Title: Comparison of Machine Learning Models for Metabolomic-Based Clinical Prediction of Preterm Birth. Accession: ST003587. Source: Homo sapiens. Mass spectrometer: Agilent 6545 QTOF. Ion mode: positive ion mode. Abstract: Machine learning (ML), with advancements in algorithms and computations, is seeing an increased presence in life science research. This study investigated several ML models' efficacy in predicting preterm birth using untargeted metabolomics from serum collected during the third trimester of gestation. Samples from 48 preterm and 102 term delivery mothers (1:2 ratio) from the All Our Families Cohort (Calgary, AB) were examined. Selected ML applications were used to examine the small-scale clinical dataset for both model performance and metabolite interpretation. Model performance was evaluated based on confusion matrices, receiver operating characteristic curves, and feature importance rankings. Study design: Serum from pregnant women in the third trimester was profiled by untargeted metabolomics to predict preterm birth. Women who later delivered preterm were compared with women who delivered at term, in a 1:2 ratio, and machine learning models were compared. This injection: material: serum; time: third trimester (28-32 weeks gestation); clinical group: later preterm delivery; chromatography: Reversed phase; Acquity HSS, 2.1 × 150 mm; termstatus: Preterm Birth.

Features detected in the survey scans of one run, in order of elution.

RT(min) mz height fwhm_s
2.81 279.131 7.2e2 7
2.81 169.083 1.1e3 13
2.82 130.966 8.7e2 99
2.82 195.063 7.3e2 6
2.82 89.530 5.6e2 5
2.82 295.128 6.4e2 7
2.83 224.126 8.0e2 7
2.83 205.094 7.7e2 7
2.83 240.084 7.4e2 8
2.84 269.149 6.0e2 9
2.84 185.042 1.6e3 5
2.84 334.173 1.6e3 5
2.84 171.099 8.1e2 4
2.84 239.088 8.1e2 6
2.84 61.508 6.8e2 48
2.84 246.144 6.7e2 5
2.85 321.141 2.4e3 7
2.85 185.078 2.3e3 6
2.85 107.950 1.0e3 116
2.86 216.123 2.4e3 4
2.86 307.162 1.5e3 6
2.86 299.159 9.3e2 5
2.86 97.007 8.7e2 92
2.86 135.945 6.0e2 50
2.86 130.065 5.9e2 11
2.86 147.052 1.1e3 8
2.86 263.080 5.2e2 4
2.87 123.092 1.1e3 16
2.87 320.157 1.3e3 7
2.88 207.088 3.3e3 5
2.88 182.078 1.3e3 6
2.88 192.100 9.5e2 4
2.89 208.094 8.9e2 6
2.89 221.089 6.5e2 22
2.90 211.094 3.8e3 5
2.90 102.970 2.3e3 110
2.90 224.090 1.5e3 7
2.90 215.089 1.0e3 5
2.90 167.067 1.7e3 5
2.90 241.104 5.2e2 8
